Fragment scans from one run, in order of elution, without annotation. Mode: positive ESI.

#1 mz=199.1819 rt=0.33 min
199.184 (100), 119.018 (90), 132.026 (44), 128.026 (41), 141.141 (38), 171.045 (38), 96.939 (37), 174.990 (37), 110.981 (35), 128.109 (35), 110.016 (35), 142.986 (35), 137.963 (34), 142.121 (34)

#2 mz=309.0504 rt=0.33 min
219.016 (100), 191.022 (38), 221.033 (31), 133.107 (31), 160.966 (31), 173.014 (30), 218.003 (30), 119.048 (30), 132.101 (29), 238.055 (28), 175.019 (27), 82.917 (26), 220.020 (26), 123.045 (25)

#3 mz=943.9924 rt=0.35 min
943.982 (100), 699.042 (55), 660.924 (51), 118.090 (49), 633.468 (43), 646.941 (42), 723.383 (42), 742.881 (42), 922.920 (42), 198.093 (41), 690.064 (40), 642.505 (38), 182.086 (37), 465.817 (36)

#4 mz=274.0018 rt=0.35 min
199.047 (100), 188.984 (49), 226.052 (35), 190.980 (29), 227.043 (28), 219.012 (28), 143.062 (25), 243.237 (24), 245.053 (24), 181.029 (23), 183.022 (23), 202.990 (23), 257.132 (20), 255.094 (19)

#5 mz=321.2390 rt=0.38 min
321.235 (100), 256.921 (68), 194.008 (55), 219.047 (49), 231.003 (49), 300.233 (49), 310.045 (48), 290.361 (45), 216.970 (43), 236.005 (43), 227.998 (41), 130.124 (40), 299.055 (39), 273.998 (38)

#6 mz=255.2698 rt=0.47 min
255.271 (100), 193.912 (62), 86.962 (54), 141.967 (54), 153.132 (51), 176.837 (41), 193.084 (41), 235.242 (40), 181.166 (34), 240.033 (34), 239.248 (28), 239.048 (26)

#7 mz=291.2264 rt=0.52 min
160.134 (100), 260.249 (39), 274.219 (37), 235.938 (36), 144.104 (34), 161.135 (32), 289.214 (32), 160.048 (31), 273.218 (30), 204.846 (28), 125.087 (27), 146.113 (27), 96.023 (27), 142.123 (24)

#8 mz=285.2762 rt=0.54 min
285.278 (100), 212.097 (31), 267.145 (30), 157.122 (28), 265.257 (28), 109.098 (26), 167.138 (25), 196.916 (25), 239.158 (23), 111.092 (22), 265.903 (21), 181.155 (20), 206.976 (20), 243.228 (20)

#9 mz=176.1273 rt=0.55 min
158.003 (100), 159.969 (72), 157.109 (50), 115.074 (45), 133.933 (45), 104.074 (42), 112.105 (40), 114.984 (39), 158.120 (39), 112.994 (38), 131.072 (38), 141.974 (36), 159.076 (36), 138.121 (35)

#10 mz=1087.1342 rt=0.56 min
922.010 (100), 873.152 (30), 483.548 (28), 712.772 (28), 881.202 (21), 845.076 (21), 1014.549 (20), 965.245 (19), 992.957 (18), 1029.236 (18), 915.271 (18), 955.225 (17), 169.105 (17), 655.828 (17)

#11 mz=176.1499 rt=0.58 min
138.119 (100), 129.117 (87), 112.116 (54), 159.083 (52), 142.123 (48), 158.119 (39), 158.965 (38), 157.968 (37), 155.966 (36), 158.011 (36), 147.997 (33), 129.976 (29), 139.954 (29), 106.993 (28)

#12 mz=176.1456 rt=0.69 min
158.003 (100), 129.113 (84), 158.121 (57), 141.143 (49), 138.121 (47), 141.112 (47), 159.126 (44), 102.946 (41), 142.121 (40), 161.001 (40), 120.110 (39), 122.021 (37), 139.122 (36), 130.090 (34)

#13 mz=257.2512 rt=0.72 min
255.265 (100), 99.999 (65), 161.024 (65), 103.076 (61), 131.106 (60), 101.061 (59), 209.024 (58), 245.174 (56), 247.225 (55), 238.942 (54), 149.052 (52), 190.123 (52), 216.920 (52), 229.078 (52)

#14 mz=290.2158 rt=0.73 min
160.133 (100), 140.106 (55), 130.064 (43), 142.120 (42), 146.122 (42), 273.215 (41), 161.069 (36), 144.101 (35), 81.961 (32), 250.969 (31), 256.895 (31), 175.938 (29), 223.897 (29), 288.283 (29)

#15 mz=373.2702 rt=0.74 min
373.270 (100), 330.113 (38), 222.951 (36), 349.377 (30), 151.116 (29), 212.833 (29), 239.090 (28), 317.793 (28), 332.101 (27), 355.200 (26), 100.045 (22), 356.942 (21), 338.913 (12), 262.078 (10)

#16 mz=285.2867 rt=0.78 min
247.210 (100), 115.059 (92), 244.934 (85), 283.170 (82), 147.004 (79), 223.085 (79), 277.308 (79), 173.073 (74), 239.144 (69), 133.944 (63), 107.087 (60), 244.972 (60), 237.006 (58), 283.013 (58)

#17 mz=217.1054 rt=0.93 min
217.104 (100), 116.994 (37), 140.914 (34), 207.056 (33), 196.991 (32), 215.083 (30), 95.096 (21), 186.978 (16), 197.021 (12), 127.010 (6)

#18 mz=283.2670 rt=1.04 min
129.106 (100), 190.999 (80), 199.172 (75), 223.213 (71), 266.988 (71), 259.072 (66), 244.962 (59), 245.913 (57), 265.118 (56), 242.983 (52), 265.251 (52), 237.873 (51), 281.212 (51), 193.167 (36)

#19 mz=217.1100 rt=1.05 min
217.109 (100), 158.922 (34), 188.144 (34), 160.108 (30), 200.969 (30), 126.947 (29), 174.995 (29), 194.954 (28), 128.984 (26), 136.824 (11)

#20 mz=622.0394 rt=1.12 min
130.071 (100), 343.670 (76), 544.412 (76), 540.010 (75), 327.065 (67), 509.991 (67), 429.033 (63), 482.126 (63), 120.938 (62), 167.020 (62), 346.849 (59), 309.950 (57), 327.227 (57), 558.007 (57)

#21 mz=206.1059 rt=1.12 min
188.073 (100), 144.080 (33), 147.078 (29), 145.085 (18), 146.059 (17), 189.070 (17), 118.068 (16), 152.087 (16), 133.084 (15), 143.074 (14), 95.104 (14), 100.965 (14), 183.800 (14), 151.971 (13)

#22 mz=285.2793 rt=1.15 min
285.280 (100), 244.928 (78), 265.024 (63), 283.294 (55), 169.000 (52), 242.964 (52), 227.193 (51), 247.235 (49), 125.098 (48), 127.093 (45), 224.851 (44), 193.997 (41), 281.014 (38), 131.006 (37)

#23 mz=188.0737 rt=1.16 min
188.073 (100), 118.065 (50), 170.977 (47), 137.976 (38), 127.095 (36), 145.935 (36), 146.060 (35), 147.032 (34), 128.111 (33), 170.011 (30), 119.974 (30), 157.988 (29), 171.073 (29), 124.953 (28)

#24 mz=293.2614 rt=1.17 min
160.134 (100), 273.217 (72), 276.145 (64), 142.121 (53), 149.012 (53), 146.981 (51), 273.253 (51), 232.845 (43), 157.086 (42), 130.066 (41), 274.224 (39), 291.005 (39), 161.138 (37), 144.845 (33)

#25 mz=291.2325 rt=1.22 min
142.124 (100), 291.228 (67), 160.136 (63), 140.111 (53), 247.059 (50), 268.012 (42), 266.081 (41), 153.050 (39), 223.902 (38), 82.099 (37), 116.111 (36), 220.958 (36), 273.217 (30), 162.065 (29)

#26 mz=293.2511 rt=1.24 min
160.134 (100), 273.216 (48), 291.201 (35), 237.112 (32), 203.843 (28), 188.012 (26), 242.907 (25), 273.243 (25), 133.068 (25), 277.012 (20), 237.949 (19), 281.888 (17)

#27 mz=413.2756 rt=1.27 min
260.970 (100), 229.056 (74), 274.082 (74), 224.871 (62), 323.221 (62), 388.277 (61), 373.316 (56), 307.791 (48), 371.251 (43), 192.936 (41), 230.001 (8)

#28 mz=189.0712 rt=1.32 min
118.064 (100), 148.966 (63), 164.961 (57), 98.959 (55), 170.977 (55), 146.996 (54), 125.980 (49), 146.066 (49), 147.066 (49), 187.017 (47), 136.933 (45), 143.981 (45), 136.954 (44), 142.985 (43)

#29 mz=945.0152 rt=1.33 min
945.003 (100), 739.924 (68), 769.403 (64), 904.205 (64), 809.888 (57), 642.835 (55), 768.592 (54), 840.138 (50), 851.214 (46), 676.832 (44), 694.202 (43), 698.550 (37), 784.338 (35), 514.867 (33)

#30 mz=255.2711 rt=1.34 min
125.133 (100), 195.911 (87), 210.000 (84), 133.095 (75), 215.193 (56), 163.146 (20), 207.984 (20), 159.123 (9)

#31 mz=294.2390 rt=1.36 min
160.130 (100), 142.128 (61), 237.115 (56), 277.917 (52), 125.073 (51), 161.135 (51), 275.214 (47), 277.029 (47), 275.960 (45), 186.912 (44), 143.128 (43), 247.892 (43), 188.931 (40), 182.905 (25)

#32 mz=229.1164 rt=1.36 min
186.954 (100), 113.969 (58), 160.953 (58), 154.988 (47), 209.142 (47), 211.147 (43), 163.978 (41), 140.970 (40), 227.085 (36), 146.042 (35), 141.962 (31), 148.964 (28)

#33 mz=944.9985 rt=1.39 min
694.166 (100), 441.043 (84), 409.989 (82), 701.335 (75), 944.993 (75), 740.938 (69), 801.755 (64), 870.845 (64), 922.034 (62), 652.015 (56), 835.906 (49), 801.372 (44), 925.887 (44), 712.674 (40)

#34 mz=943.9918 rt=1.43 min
943.994 (100), 520.750 (22), 729.446 (20), 625.767 (17), 183.093 (16), 853.039 (14), 675.147 (11), 922.010 (11), 525.729 (10), 929.257 (9), 269.330 (9), 791.086 (9), 795.732 (8), 825.057 (8)

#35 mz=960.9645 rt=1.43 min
960.961 (100), 958.979 (90), 881.937 (68), 289.033 (59), 875.231 (53), 940.903 (40), 798.733 (39), 957.972 (39), 955.018 (36), 949.651 (32), 587.852 (28), 685.496 (25), 337.105 (21)

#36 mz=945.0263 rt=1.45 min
183.096 (100), 846.004 (91), 702.005 (81), 835.860 (79), 926.923 (77), 229.098 (74), 895.170 (68), 791.969 (66), 838.479 (66), 540.338 (64), 863.871 (64), 901.372 (64), 813.852 (60), 728.753 (57)

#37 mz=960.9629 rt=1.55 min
820.309 (100), 394.869 (86), 765.579 (83), 787.671 (77), 456.824 (68), 560.929 (68), 615.324 (68), 770.426 (58), 687.671 (52), 694.005 (48), 213.115 (46), 704.835 (45), 852.773 (42), 778.456 (40)

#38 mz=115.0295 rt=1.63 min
97.976 (100), 110.981 (98), 113.074 (72), 96.085 (44)

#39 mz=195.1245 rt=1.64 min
164.989 (100), 171.996 (84), 168.091 (79), 138.953 (69), 137.020 (66), 139.119 (53), 109.964 (50), 176.012 (50), 155.979 (44)

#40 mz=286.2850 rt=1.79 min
248.246 (100), 226.118 (91), 104.077 (71), 245.994 (71), 244.997 (69), 235.938 (67), 284.263 (47)

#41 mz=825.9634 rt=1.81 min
825.966 (100), 746.854 (29), 588.378 (28), 572.344 (27), 516.197 (24), 736.665 (22), 727.974 (21), 584.961 (21), 583.937 (20), 731.964 (19), 721.044 (19), 349.928 (18), 662.903 (12), 666.058 (12)

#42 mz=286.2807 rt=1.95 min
155.026 (100), 115.035 (94), 246.975 (94), 284.320 (92), 219.132 (90), 261.020 (88), 103.074 (84), 244.894 (84), 171.001 (82), 229.018 (82), 191.200 (80), 225.099 (73), 156.937 (71), 229.222 (65)

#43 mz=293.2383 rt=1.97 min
160.137 (100), 178.923 (46), 177.007 (39), 272.882 (38), 273.206 (34), 235.043 (33), 291.118 (33), 189.079 (31), 261.077 (28), 121.990 (27), 157.091 (27), 291.264 (26), 141.093 (24), 208.984 (22)

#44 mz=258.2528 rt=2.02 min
171.905 (100), 211.066 (88), 188.901 (83), 203.810 (80), 256.271 (80), 235.058 (78), 103.079 (73), 188.079 (68), 200.790 (52), 201.809 (52), 218.935 (47), 238.064 (47), 239.150 (40), 258.249 (35)

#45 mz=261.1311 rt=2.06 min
261.133 (100), 182.050 (19), 238.939 (19), 242.905 (19), 100.927 (19), 255.847 (17), 112.991 (17), 259.193 (17), 200.145 (16), 166.008 (16), 215.101 (16), 235.040 (15), 259.261 (15), 243.961 (14)

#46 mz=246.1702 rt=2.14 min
246.170 (100), 206.026 (61), 217.043 (60), 206.935 (54), 105.038 (46), 176.935 (42), 226.040 (40), 228.969 (38), 204.928 (37), 229.985 (32), 99.876 (30), 227.025 (30), 110.970 (17), 226.115 (15)

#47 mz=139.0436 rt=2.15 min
118.946 (100), 126.043 (100), 120.040 (88), 98.961 (72), 121.973 (64), 118.996 (60)

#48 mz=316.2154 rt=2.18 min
316.213 (100), 152.045 (49), 255.135 (49), 280.181 (48), 298.920 (44), 314.179 (41), 182.983 (39), 224.100 (39), 121.115 (37), 260.865 (37), 106.924 (37), 102.090 (31), 133.075 (31), 259.014 (30)

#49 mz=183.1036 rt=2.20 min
141.959 (100), 125.062 (55), 183.103 (43), 96.945 (35), 120.010 (31), 97.974 (30), 173.099 (30), 115.055 (29), 93.074 (28), 127.066 (27), 159.968 (26), 166.095 (26), 158.910 (25), 142.976 (25)

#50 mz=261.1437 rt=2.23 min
202.053 (100), 174.001 (84), 219.029 (72), 124.955 (69), 242.180 (62), 258.992 (60), 143.078 (57), 221.027 (56), 189.071 (34), 259.097 (32)

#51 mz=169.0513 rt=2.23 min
149.970 (100), 169.048 (79), 130.005 (65), 167.079 (56), 126.945 (54), 111.012 (46), 116.105 (40), 167.120 (40), 138.986 (38), 126.030 (37), 128.948 (34), 134.941 (33), 146.958 (26), 141.054 (14)

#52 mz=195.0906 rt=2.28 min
110.073 (100), 151.959 (56), 138.072 (53), 133.008 (49), 108.855 (47), 193.083 (45), 76.002 (38)

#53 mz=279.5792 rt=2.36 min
268.074 (100), 176.047 (56), 243.153 (46), 259.067 (39), 202.051 (35), 170.058 (28), 215.001 (28), 263.103 (28), 235.019 (27), 148.009 (26), 220.073 (25), 186.787 (22), 185.075 (21), 277.096 (19)

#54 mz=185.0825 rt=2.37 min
141.960 (100), 185.085 (36), 159.966 (17), 153.060 (16), 157.978 (16), 137.967 (16), 139.047 (16), 166.088 (15), 143.961 (15), 160.976 (14), 97.968 (14), 125.060 (14), 166.992 (13), 133.119 (12)

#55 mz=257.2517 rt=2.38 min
257.254 (100), 250.065 (44), 185.024 (37), 149.025 (31), 132.903 (30), 240.159 (29), 170.016 (26), 255.123 (26), 103.075 (25), 167.069 (25), 223.052 (25), 131.106 (24), 255.077 (22), 239.149 (21)

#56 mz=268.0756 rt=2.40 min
209.073 (100), 151.153 (74), 153.060 (52), 207.095 (52), 107.052 (47), 227.058 (46), 221.027 (45), 225.039 (43), 97.074 (40), 243.010 (39), 175.055 (38), 116.930 (33), 227.953 (32), 254.185 (32)

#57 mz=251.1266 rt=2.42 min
251.129 (100), 176.940 (49), 212.073 (46), 212.011 (43), 97.994 (39), 237.005 (39), 98.955 (34), 238.952 (33), 234.031 (29), 243.234 (5)

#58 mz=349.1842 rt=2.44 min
349.186 (100), 253.090 (20), 185.079 (18), 250.095 (13), 103.053 (12), 153.070 (12), 207.135 (11), 311.131 (11), 229.102 (11), 209.116 (11), 201.072 (11), 241.087 (11), 182.066 (10), 211.077 (10)

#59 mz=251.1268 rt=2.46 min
251.127 (100), 216.946 (10), 220.182 (10), 217.151 (10), 194.985 (9), 175.150 (9), 177.072 (9), 203.952 (9), 130.037 (8), 249.126 (8), 184.888 (8), 235.052 (8), 109.100 (7), 200.122 (7)

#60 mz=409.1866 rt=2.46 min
409.183 (100), 249.100 (31), 289.981 (31), 322.014 (29), 310.090 (29), 171.048 (28), 319.103 (28), 321.047 (28), 366.867 (28), 401.723 (26), 298.720 (26), 371.255 (26), 165.880 (25), 365.207 (24)

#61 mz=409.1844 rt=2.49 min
409.184 (100), 280.124 (32), 393.084 (32), 189.054 (26), 252.791 (26), 349.188 (26), 366.932 (25), 399.242 (25), 390.378 (24), 371.202 (22), 407.177 (22), 345.194 (21), 368.237 (21), 393.056 (21)

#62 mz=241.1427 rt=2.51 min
239.091 (100), 123.118 (75), 133.095 (73), 106.869 (68), 152.961 (67), 180.184 (65), 239.126 (63), 154.892 (61), 179.077 (60), 207.144 (60), 221.065 (59), 199.967 (57), 154.959 (53), 170.798 (53)

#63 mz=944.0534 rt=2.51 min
423.106 (100), 501.318 (100), 452.877 (96), 860.774 (92), 491.150 (90), 333.174 (88), 587.124 (80), 746.109 (80), 905.014 (80), 461.133 (75), 651.070 (75), 922.995 (75), 341.228 (73), 828.839 (73)

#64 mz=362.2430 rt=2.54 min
181.055 (100), 225.098 (98), 116.081 (82), 291.110 (79), 160.045 (75), 227.868 (75), 277.168 (75), 360.250 (73), 163.080 (68), 319.082 (64), 360.148 (64), 205.244 (61), 360.118 (61), 201.097 (57)

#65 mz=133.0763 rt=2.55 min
133.080 (100), 111.043 (37), 101.015 (31), 99.017 (29), 91.027 (28), 114.109 (26), 115.968 (26), 118.051 (24), 115.946 (22), 115.020 (21), 113.968 (21)

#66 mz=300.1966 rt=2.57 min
258.255 (100), 300.196 (52), 226.078 (31), 262.909 (28), 285.270 (28), 281.992 (27), 91.984 (27), 186.991 (25), 257.251 (23), 283.033 (23), 288.735 (22), 283.170 (20), 261.199 (13), 278.780 (8)

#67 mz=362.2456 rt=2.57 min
319.079 (100), 273.059 (93), 352.878 (83), 188.887 (81), 288.958 (80), 254.089 (78), 225.113 (73), 318.901 (73), 321.875 (69), 205.079 (68), 302.096 (68), 307.024 (68), 242.880 (66), 281.141 (64)

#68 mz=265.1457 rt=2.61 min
111.054 (100), 223.894 (89), 227.074 (77), 187.078 (73), 185.126 (72), 206.944 (70), 123.083 (66), 200.038 (64), 249.119 (64), 168.975 (62), 187.108 (62), 204.916 (62), 117.906 (61), 175.110 (61)

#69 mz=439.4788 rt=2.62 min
437.234 (100), 275.042 (31), 308.920 (28), 437.166 (28), 215.749 (25), 435.482 (25), 263.148 (25), 216.975 (24), 352.202 (24), 257.013 (23), 413.231 (23), 347.976 (22), 246.991 (21), 305.064 (21)

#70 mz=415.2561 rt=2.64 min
413.267 (100), 415.254 (92), 321.029 (55), 202.108 (54), 246.075 (44), 370.953 (44), 403.076 (42), 225.072 (41), 374.884 (40), 251.073 (38), 233.079 (36), 321.200 (36), 327.209 (36), 327.162 (35)

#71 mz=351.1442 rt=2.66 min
331.260 (100), 246.919 (88), 205.127 (86), 201.871 (69), 281.141 (67), 279.106 (65), 233.827 (63), 245.926 (57), 349.266 (55), 196.856 (41), 314.270 (24)

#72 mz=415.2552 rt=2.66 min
415.252 (100), 413.263 (46), 255.163 (45), 245.021 (42), 289.087 (38), 327.260 (38), 151.075 (36), 184.943 (36), 413.216 (36), 309.155 (35), 313.199 (34), 223.112 (33), 351.087 (33), 372.969 (33)

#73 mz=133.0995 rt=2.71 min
113.963 (100), 131.165 (43), 116.073 (36), 115.936 (34), 114.103 (31), 117.050 (30), 91.056 (29), 114.056 (29)

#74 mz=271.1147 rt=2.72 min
229.099 (100), 167.048 (79), 97.110 (69), 255.065 (65), 159.963 (63), 238.903 (62), 229.222 (60), 171.051 (57), 255.033 (57), 260.088 (52), 105.071 (49), 104.899 (48), 169.084 (48), 262.072 (45)

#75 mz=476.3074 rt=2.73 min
459.280 (100), 476.300 (53), 473.978 (41), 406.007 (37), 295.196 (36), 342.063 (36), 394.032 (35), 340.652 (34), 200.991 (32), 312.133 (32), 392.178 (30), 392.115 (29), 306.039 (28), 396.897 (28)

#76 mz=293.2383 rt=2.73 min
160.133 (100), 273.222 (77), 245.159 (39), 106.908 (36), 291.121 (32), 279.140 (31), 114.090 (30), 142.123 (30), 161.139 (28), 160.091 (27), 284.908 (25), 269.128 (25), 162.066 (24), 205.048 (24)

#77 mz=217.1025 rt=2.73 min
217.106 (100), 184.089 (23), 177.953 (20), 215.145 (18), 175.011 (16), 177.017 (15), 215.048 (13), 208.007 (10)

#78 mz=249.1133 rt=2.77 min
249.113 (100), 128.062 (19), 219.100 (12), 189.090 (12), 202.056 (11), 209.146 (11), 147.124 (11), 144.055 (11), 232.764 (10), 207.085 (10), 115.057 (10), 138.061 (10), 183.067 (10), 218.091 (9)

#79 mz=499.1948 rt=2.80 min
499.192 (100), 203.004 (23), 443.208 (22), 151.036 (20), 277.159 (20), 347.080 (19), 438.508 (19), 323.220 (19), 193.070 (18), 199.929 (18), 125.058 (17), 336.296 (17), 267.157 (17), 175.132 (16)

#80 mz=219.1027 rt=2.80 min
217.105 (100), 219.101 (85), 141.070 (55), 189.093 (33), 132.147 (32), 120.051 (31), 174.074 (28), 129.066 (28), 145.065 (28), 184.013 (26), 186.891 (24), 159.082 (24), 181.086 (24), 217.140 (24)

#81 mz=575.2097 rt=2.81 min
575.211 (100), 219.109 (64), 398.171 (58), 220.070 (57), 382.070 (52), 572.693 (51), 291.067 (49), 425.083 (47), 415.135 (45), 433.100 (45), 437.080 (45), 573.298 (43), 279.104 (42), 287.055 (41)

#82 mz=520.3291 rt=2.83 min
520.333 (100), 219.102 (86), 517.519 (37), 177.116 (36), 511.381 (34), 443.108 (34), 498.499 (34), 83.882 (31), 331.044 (31), 478.016 (31), 372.009 (29), 339.174 (28), 509.682 (28), 164.949 (27)

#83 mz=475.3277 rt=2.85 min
475.327 (100), 432.160 (28), 397.083 (25), 470.247 (25), 261.966 (24), 188.134 (24), 277.043 (23), 339.089 (22), 349.066 (22), 159.093 (20), 179.819 (18), 381.047 (18), 188.043 (18), 311.048 (18)

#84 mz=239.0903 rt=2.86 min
239.091 (100), 237.109 (15), 219.108 (10), 210.041 (10), 122.074 (8), 164.152 (8), 110.977 (8), 166.057 (8), 109.102 (7), 165.993 (7), 219.132 (7), 158.955 (7), 181.088 (7), 117.033 (7)

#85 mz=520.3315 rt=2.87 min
503.296 (100), 219.104 (61), 145.070 (56), 441.120 (54), 126.068 (51), 151.038 (45), 291.081 (45), 498.517 (45), 377.006 (41), 229.937 (40), 353.111 (39), 517.306 (39), 221.146 (38), 320.082 (38)

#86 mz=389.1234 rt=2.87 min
389.119 (100), 149.020 (51), 141.171 (39), 289.931 (39), 337.099 (35), 201.092 (34), 357.797 (32), 197.058 (30), 219.094 (27), 329.286 (27), 342.240 (27), 355.088 (26), 356.815 (26), 256.178 (25)

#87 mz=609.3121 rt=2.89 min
609.310 (100), 606.359 (18), 196.023 (16), 565.620 (13), 267.167 (13), 498.010 (13), 459.222 (12), 337.183 (12), 455.252 (12), 607.277 (12), 137.018 (11), 413.256 (11), 417.258 (11), 241.119 (11)

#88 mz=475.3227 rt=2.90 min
473.173 (100), 353.107 (20), 381.424 (19), 279.141 (18), 223.073 (18), 285.987 (17), 296.075 (17), 398.131 (17), 125.098 (16), 261.129 (16), 439.233 (16), 227.107 (15), 263.123 (15), 275.984 (14)

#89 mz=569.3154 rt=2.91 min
569.313 (100), 513.177 (10), 531.127 (8), 133.082 (7), 233.171 (7), 439.041 (7), 421.206 (7), 251.127 (6), 521.128 (6), 265.083 (6), 475.560 (6), 337.091 (6), 460.289 (6), 205.048 (6)

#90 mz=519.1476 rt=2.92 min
519.149 (100), 480.476 (27), 480.978 (27), 268.919 (26), 498.485 (26), 219.126 (25), 507.504 (25), 333.960 (24), 347.725 (21), 397.138 (19), 450.239 (18), 466.156 (17), 247.094 (17), 354.256 (16)

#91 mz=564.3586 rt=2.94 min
564.362 (100), 547.332 (86), 265.152 (28), 545.105 (26), 205.028 (24), 506.111 (24), 403.956 (23), 441.277 (23), 133.091 (23), 519.045 (23), 236.981 (22), 121.056 (21), 419.504 (20), 347.035 (19)

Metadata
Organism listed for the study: Homo sapiens
Mass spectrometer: maXis
Study: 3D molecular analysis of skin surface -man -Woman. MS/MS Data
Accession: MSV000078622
